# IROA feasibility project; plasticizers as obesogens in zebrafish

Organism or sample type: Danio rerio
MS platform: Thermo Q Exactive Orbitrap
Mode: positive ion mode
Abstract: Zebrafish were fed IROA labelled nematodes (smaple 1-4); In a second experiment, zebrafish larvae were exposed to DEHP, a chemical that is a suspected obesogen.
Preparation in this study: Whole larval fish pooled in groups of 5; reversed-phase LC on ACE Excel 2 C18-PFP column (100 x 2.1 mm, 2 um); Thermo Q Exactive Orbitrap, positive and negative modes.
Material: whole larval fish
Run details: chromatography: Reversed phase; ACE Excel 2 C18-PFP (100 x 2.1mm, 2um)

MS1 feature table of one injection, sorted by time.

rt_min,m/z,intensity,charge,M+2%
5.05,190.002,5.7e4,-,-
5.10,200.972,6.8e4,-,-
5.11,99.003,8.1e4,-,-
5.15,143.054,4.0e4,-,-
5.18,161.969,1.0e5,-,-
5.24,90.976,9.6e4,-,-
5.28,155.526,5.9e4,-,-
5.29,236.077,1.3e5,-,-
5.29,189.123,7.5e4,1,-
5.29,255.093,7.1e4,-,-
5.30,164.531,2.1e5,-,-
5.30,276.070,1.3e5,1,-
5.31,338.041,4.3e4,1,-
5.32,167.034,1.1e5,-,-
5.35,120.981,1.8e5,-,-
5.48,140.995,3.8e4,-,-
5.50,156.042,3.0e5,-,-
5.59,82.537,9.2e4,-,-
5.59,126.027,5.4e4,-,-
5.59,147.112,4.9e4,-,-
5.61,174.053,3.9e4,-,-
5.65,186.980,9.9e4,-,-
5.67,184.985,2.4e5,-,-
5.74,90.548,4.5e4,-,-
5.75,88.521,6.2e4,-,-
5.77,176.013,3.8e4,-,-
5.81,107.033,4.1e4,-,-
5.82,83.536,5.7e4,-,-
5.82,83.022,2.5e5,-,-
5.82,151.035,1.6e5,-,-
5.84,83.037,4.1e4,-,-
5.84,79.520,9.2e4,-,-
5.85,90.550,4.4e4,-,-
5.86,83.038,3.8e4,-,-
5.88,211.002,6.4e4,-,-
5.90,90.976,9.8e4,-,-
5.91,83.037,4.9e4,-,-
5.91,134.045,1.3e5,-,-
5.91,122.547,5.3e4,-,-
5.93,83.037,5.5e4,-,-
5.97,75.055,4.9e4,-,-
5.98,191.463,4.7e4,3,-
5.98,147.112,4.1e4,-,-
5.99,83.037,5.7e4,-,-
5.99,83.022,1.5e5,-,-
6.01,189.123,1.9e5,1,-
6.01,208.628,7.2e4,2,-
6.01,224.127,5.4e4,1,-
6.02,83.536,7.3e4,-,-
6.03,208.047,2.1e5,-,-
6.03,210.062,5.3e4,-,-
6.03,209.054,9.8e4,-,-
6.03,229.469,5.6e4,3,-
6.04,164.994,6.9e4,-,-
6.04,202.179,2.3e5,1,-
6.07,252.108,6.4e4,-,-
6.08,163.026,7.9e4,-,-
6.09,157.083,2.0e5,1,-
6.09,307.043,9.0e4,1,-
6.09,138.043,8.1e4,-,-
6.09,408.149,4.4e4,-,-
6.09,353.039,4.1e4,-,-
6.09,387.216,3.9e4,-,-
6.09,258.480,3.1e5,3,-
6.09,174.534,6.4e4,-,-
6.10,77.999,4.3e4,-,-
6.11,83.536,7.6e4,-,-
6.13,124.076,8.5e4,-,-
6.14,223.801,5.6e4,3,-
6.14,77.999,4.4e4,-,-
6.15,83.536,7.6e4,-,-
6.15,82.022,5.5e4,-,-
6.17,183.062,1.7e5,1,-
6.17,122.547,1.0e5,-,-
6.17,129.536,9.9e4,-,-
6.17,318.052,8.2e4,2,-
6.17,161.081,5.5e4,-,-
6.17,125.059,1.8e5,1,-
6.17,143.070,6.7e4,-,-
6.17,131.974,6.3e4,-,-
6.19,271.153,8.4e4,2,-
6.20,239.102,2.4e5,1,-
6.22,156.102,7.6e4,-,-
6.22,195.110,7.2e4,-,-
6.22,173.128,5.5e4,-,-
6.22,85.076,7.7e4,-,-
6.23,306.081,1.6e5,1,-
6.23,92.522,2.7e5,-,-
6.26,103.131,3.8e4,-,-
6.26,162.002,6.5e4,-,-
6.26,77.999,6.5e4,-,-
6.26,156.966,6.3e4,-,-
6.27,137.069,1.4e5,-,-
6.27,89.507,1.2e5,-,-
6.27,170.100,6.1e4,-,-
6.27,265.650,5.8e4,-,-
6.27,108.518,5.4e4,-,-
6.27,214.646,3.9e4,-,-
6.27,131.081,2.6e5,-,-
6.27,155.079,2.5e5,-,-
